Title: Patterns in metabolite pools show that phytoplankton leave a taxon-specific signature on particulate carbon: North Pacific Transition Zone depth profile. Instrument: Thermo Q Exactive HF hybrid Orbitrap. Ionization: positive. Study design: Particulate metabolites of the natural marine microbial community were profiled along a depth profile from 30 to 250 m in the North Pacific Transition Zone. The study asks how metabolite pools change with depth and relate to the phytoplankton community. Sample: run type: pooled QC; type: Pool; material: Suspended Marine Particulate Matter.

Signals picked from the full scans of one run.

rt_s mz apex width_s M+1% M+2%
278 214.065 6.2e5 52 12 6
286 136.062 3.0e6 16 5 -
305 268.014 4.5e5 481 - -
306 83.061 9.5e6 809 5 -
317 250.988 4.0e6 487 - -
319 312.041 8.4e5 388 - -
321 444.271 2.8e5 310 - -
323 117.147 2.2e5 582 - -
324 132.102 5.8e5 185 - -
324 154.053 4.7e5 16 - -
330 199.181 1.8e5 30 - -
331 279.890 3.0e5 87 - -
332 140.059 2.5e5 23 - -
333 94.066 6.1e5 25 8 -
336 138.055 6.3e7 22 8 -
336 400.244 4.3e5 486 - -
336 139.052 2.4e5 20 - -
337 116.144 2.8e6 606 - -
339 174.022 7.4e5 17 - -
339 132.102 5.4e5 9 - -
339 111.056 3.9e5 17 - -
344 277.890 2.4e5 79 - -
346 181.102 3.1e5 26 - -
349 92.037 3.7e5 597 - -
350 130.159 4.4e5 354 - -
350 118.123 2.7e5 109 - -
356 166.086 1.0e6 29 10 3
357 184.073 1.9e5 22 - -
358 120.081 7.0e5 29 11 -
375 130.159 4.3e5 239 - -
377 124.087 1.9e6 424 - -
382 125.071 9.1e5 241 - -
383 125.082 6.3e5 186 - -
385 239.139 4.9e5 271 - -
385 276.196 2.9e5 430 - -
386 232.118 1.4e6 23 - -
386 111.056 4.8e5 50 - -
391 137.046 2.2e6 24 - -
391 150.078 2.7e5 16 - -
394 111.056 4.5e5 34 - -
397 225.207 2.2e5 150 - -
398 228.098 2.7e5 17 - -
402 144.102 2.8e6 23 8 -
410 285.145 2.8e6 29 14 -
410 326.056 2.3e5 22 - -
411 401.125 1.0e6 14 9 -
411 269.955 2.7e5 15 - -
411 463.047 1.9e5 16 - -
412 151.144 1.1e7 13 7 -
412 429.005 3.7e5 21 - -
412 179.024 3.6e5 19 - -
413 76.076 1.2e8 21 3 -
413 184.064 3.5e5 13 - -
413 490.058 3.4e5 14 - -
413 267.957 2.9e5 20 - -
413 492.056 1.8e5 14 - -
416 77.073 4.8e5 21 - -
418 323.139 1.8e5 12 - -
419 112.051 5.3e6 13 5 1
422 125.071 8.6e5 105 - -
422 86.097 4.0e5 19 9 -
423 157.097 8.8e5 22 9 -
423 361.161 3.9e5 23 19 -
423 160.097 2.2e5 22 - -
423 162.113 1.8e5 20 - -
425 132.102 2.5e6 42 7 -
428 106.087 1.1e6 20 6 -
429 88.076 4.6e5 30 - -
430 95.061 7.3e6 500 5 -
430 112.087 3.4e6 500 - -
430 126.066 1.6e6 247 - -
430 186.124 1.3e6 181 - -
430 138.055 9.6e5 5 - -
430 152.071 8.2e5 19 12 7
430 99.056 8.1e5 496 - -
430 110.072 5.9e5 217 - -
430 98.072 5.8e5 382 - -
430 111.056 4.9e5 105 - -
430 130.086 3.5e5 20 - -
430 128.082 2.8e5 334 - -
430 136.087 2.7e5 508 - -
430 122.071 2.2e5 74 - -
430 156.991 1.9e5 4 - -
436 445.667 3.1e5 27 20 -
437 179.005 4.1e5 16 - -
439 551.211 2.9e5 28 - -
441 118.418 3.2e5 5 - -
442 118.122 2.1e5 6 - -
443 424.186 3.5e5 126 - -
443 131.118 3.1e5 266 - -
444 126.103 4.1e5 97 - -
445 324.846 5.4e5 36 - -
445 120.093 4.8e5 15 - -
445 213.123 4.6e5 310 - -
445 322.848 3.7e5 57 - -
445 326.844 2.3e5 46 - -
445 444.867 2.3e5 36 - -
446 113.091 2.4e5 174 - -
446 118.181 2.2e5 12 - -
446 447.160 1.8e5 18 - -
447 656.253 1.3e6 45 34 -
447 442.869 2.5e5 41 - -
448 118.086 3.8e8 16 6 -
448 141.066 2.5e6 15 6 -
448 119.084 1.4e6 16 7 -
448 235.165 4.0e5 10 - -
448 656.755 2.3e5 22 34 -
449 445.165 2.5e6 57 17 -
449 117.756 4.6e5 15 - -
449 118.419 4.3e5 7 - -
449 176.140 2.2e5 14 - -
449 204.123 1.2e6 18 10 -
449 550.709 5.7e5 32 - -
449 425.178 2.0e5 97 - -
450 339.621 4.5e5 29 28 -
450 133.105 1.8e5 16 - -
453 133.099 4.4e5 17 - -
453 88.076 4.3e5 4 - -
453 86.097 4.0e5 19 - -
453 658.251 1.9e5 34 - -
453 551.709 1.9e5 24 - -
456 95.025 1.8e5 192 - -
457 299.160 3.3e5 33 17 -
459 150.058 7.2e5 19 - -
459 133.032 1.8e5 20 - -
460 136.051 2.7e5 22 - -
460 152.057 2.6e5 13 - -
461 153.077 1.1e6 23 6 5
461 88.076 4.2e5 8 - -
464 213.094 2.7e5 63 - -
465 75.056 2.3e5 4 - -
465 102.067 2.1e5 36 - -
465 156.991 2.1e5 6 - -
466 144.982 1.4e7 291 - -
467 160.097 2.4e5 24 - -
467 317.135 2.3e5 15 15 -
469 139.143 2.8e5 19 - -
470 90.092 8.1e5 187 - -
471 137.046 4.9e5 19 - -
475 273.148 1.6e6 134 - -
475 141.031 4.1e5 13 - -
475 94.066 2.8e5 22 - -
475 118.123 2.5e5 191 - -
475 593.146 2.0e5 32 - -
477 213.094 2.9e5 18 - -
478 138.055 3.4e7 14 8 -
478 146.980 6.2e6 291 - -
478 205.097 3.2e5 17 15 -
478 188.071 2.9e5 17 - -
478 118.065 2.6e5 69 - -
478 315.158 2.0e5 82 - -
481 88.076 4.4e5 70 - -
482 145.986 6.5e5 286 - -
484 147.984 2.9e5 288 - -
485 423.183 1.9e6 144 - -
485 109.076 4.3e5 42 - -
485 116.119 2.7e5 64 - -
486 194.085 4.7e5 117 - -
487 176.128 8.5e5 17 9 -
488 172.116 3.9e5 197 - -
490 347.145 1.3e6 16 18 -
491 244.093 3.0e5 12 - -
492 148.097 1.2e6 32 8 -
492 112.051 6.5e5 15 - -
492 76.076 4.8e5 35 - -
493 114.092 4.8e5 89 - -
494 171.113 4.3e6 212 - -
494 97.077 6.1e5 24 7 -
494 550.709 4.6e5 35 46 -
494 250.051 3.9e5 117 - -
494 158.081 2.3e5 29 - -
495 143.082 5.6e6 14 7 -
495 234.077 3.3e6 132 8 -
495 175.108 6.3e5 28 8 -
495 130.967 2.0e5 104 - -
498 176.092 2.4e5 14 - -
498 445.667 2.0e5 44 - -
500 333.169 4.2e5 11 - -
500 129.102 3.8e5 87 - -
500 170.118 1.9e5 16 - -
503 122.081 1.5e6 11 5 -
504 162.113 5.2e6 16 8 -
504 104.071 2.3e6 67 6 -
504 61.040 1.1e6 172 - -
504 213.110 2.8e5 12 - -
505 152.057 8.5e6 13 5 -
505 157.097 5.9e5 15 - -
505 174.039 5.1e5 12 - -
505 596.215 2.0e5 13 21 -
507 241.030 2.9e5 14 - -
507 103.956 2.7e5 288 - -
507 285.145 4.5e5 16 - -
510 213.094 2.9e5 31 - -
511 168.069 8.8e5 15 8 7
513 121.032 2.1e7 13 4 5
513 236.149 1.9e6 17 11 -
513 122.032 1.8e5 12 - -
514 139.050 6.8e5 11 9 -
514 99.056 5.0e5 68 - -
515 84.064 4.3e5 140 - -
